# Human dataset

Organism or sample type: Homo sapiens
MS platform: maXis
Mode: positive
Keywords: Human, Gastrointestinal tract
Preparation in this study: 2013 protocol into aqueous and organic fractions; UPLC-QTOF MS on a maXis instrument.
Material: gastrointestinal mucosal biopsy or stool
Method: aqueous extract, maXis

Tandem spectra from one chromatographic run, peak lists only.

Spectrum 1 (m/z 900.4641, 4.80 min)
102.0541 ... 22
129.1021 ... 100
169.1310 ... 24
172.1069 ... 20
197.1253 ... 20
199.1040 ... 37
201.1215 ... 20
212.1367 ... 26
215.1116 ... 19
227.1009 ... 28
230.1516 ... 29
313.1555 ... 20
336.1498 ... 24
341.1400 ... 19
454.2031 ... 21
586.3030 ... 21
646.3560 ... 29
727.3879 ... 20

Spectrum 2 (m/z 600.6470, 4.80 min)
110.0721 ... 38
120.0797 ... 58
129.1017 ... 100
136.0751 ... 23
155.0827 ... 29
185.1280 ... 19
199.1091 ... 21
206.0918 ... 20
211.1389 ... 19
213.0897 ... 19
226.1170 ... 46
226.1496 ... 19
227.1035 ... 37
230.1494 ... 38
245.1321 ... 19
249.1629 ... 20
419.1885 ... 37
565.2930 ... 21

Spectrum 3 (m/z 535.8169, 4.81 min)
102.0677 ... 17
122.0642 ... 15
133.0854 ... 100
134.0859 ... 12
144.0758 ... 51
166.0908 ... 28
177.1114 ... 82
188.1028 ... 12
207.0591 ... 12
210.1166 ... 12
221.1367 ... 29
226.1593 ... 12
243.1181 ... 11
251.0804 ... 10
303.1111 ... 10
391.1931 ... 14
513.2718 ... 18
523.2726 ... 12

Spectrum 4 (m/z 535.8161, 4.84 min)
51.9878 ... 63
102.0703 ... 69
112.0783 ... 68
129.1022 ... 69
133.0871 ... 98
144.0752 ... 84
157.0992 ... 71
166.0910 ... 72
177.1096 ... 76
188.1025 ... 65
198.9579 ... 66
226.1175 ... 100
265.1597 ... 70
331.7039 ... 68
361.0925 ... 71
374.1316 ... 67
435.2156 ... 66
525.2736 ... 82

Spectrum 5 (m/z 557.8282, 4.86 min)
110.0697 ... 22
129.1012 ... 27
131.0688 ... 12
133.0863 ... 90
144.0767 ... 59
155.0801 ... 11
155.0975 ... 21
166.0882 ... 30
177.1113 ... 100
183.1493 ... 14
188.1032 ... 34
211.1431 ... 11
221.1382 ... 24
243.1482 ... 14
284.1371 ... 14
287.1415 ... 12
331.1636 ... 13
350.1762 ... 12

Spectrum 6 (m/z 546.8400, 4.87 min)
102.0673 ... 23
124.0803 ... 10
129.0997 ... 9
131.0711 ... 13
133.0857 ... 71
134.0863 ... 7
144.0765 ... 26
146.0938 ... 7
155.0972 ... 22
166.0892 ... 20
168.1040 ... 8
177.1115 ... 100
188.1020 ... 22
199.1254 ... 8
221.1351 ... 34
265.1641 ... 7
305.1554 ... 7
375.1939 ... 10

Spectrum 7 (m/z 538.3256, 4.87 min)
102.0674 ... 32
111.0736 ... 9
120.0804 ... 7
124.0809 ... 20
129.0991 ... 7
133.0860 ... 100
134.0908 ... 10
140.0771 ... 7
146.0943 ... 15
153.0668 ... 8
155.0985 ... 26
167.0935 ... 10
177.1118 ... 39
178.1154 ... 11
213.0865 ... 10
221.1355 ... 15
382.1909 ... 7
422.7944 ... 7

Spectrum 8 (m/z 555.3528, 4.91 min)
110.0714 ... 100
120.0795 ... 18
129.1002 ... 37
138.0677 ... 18
169.0978 ... 16
176.1230 ... 17
177.1053 ... 17
181.1062 ... 22
209.1025 ... 33
212.1020 ... 16
241.0757 ... 24
262.1207 ... 14
280.1490 ... 14
322.1888 ... 16
341.1414 ... 16
359.1626 ... 15
367.6741 ... 25
377.2300 ... 14

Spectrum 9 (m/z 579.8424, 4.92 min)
110.0724 ... 15
129.1017 ... 22
133.0848 ... 100
134.0893 ... 34
144.0768 ... 66
155.1002 ... 18
159.0898 ... 25
166.0899 ... 29
177.1112 ... 94
188.1038 ... 51
210.1119 ... 20
213.1599 ... 13
221.1397 ... 31
243.1189 ... 17
287.1405 ... 13
338.6509 ... 13
349.1915 ... 18
548.2943 ... 16

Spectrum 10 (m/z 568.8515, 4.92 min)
102.0665 ... 22
124.0795 ... 24
129.1043 ... 11
131.0727 ... 16
133.0855 ... 100
134.0847 ... 12
144.0762 ... 37
146.0945 ... 30
155.0975 ... 24
166.0890 ... 19
168.1091 ... 13
175.0971 ... 17
177.1116 ... 94
178.1145 ... 12
188.1054 ... 14
199.1303 ... 12
221.1370 ... 33
391.1939 ... 11

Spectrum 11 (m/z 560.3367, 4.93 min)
102.0681 ... 84
115.0743 ... 11
120.0778 ... 13
124.0807 ... 72
129.1017 ... 17
131.0731 ... 13
133.0852 ... 100
134.0903 ... 15
142.0903 ... 14
146.0933 ... 38
155.0993 ... 31
159.1026 ... 14
175.0969 ... 11
177.1110 ... 91
178.1179 ... 12
221.1405 ... 9
226.1583 ... 12
309.1625 ... 9

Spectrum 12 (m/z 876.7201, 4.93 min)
120.0800 ... 29
129.1020 ... 100
130.1043 ... 26
155.0827 ... 31
186.0865 ... 21
197.1263 ... 23
226.1197 ... 21
226.1544 ... 22
227.1014 ... 56
318.1441 ... 22
355.1967 ... 23
378.2010 ... 28
547.2809 ... 20
549.3048 ... 23
565.2934 ... 44
755.3885 ... 19
761.4150 ... 19
762.4171 ... 27
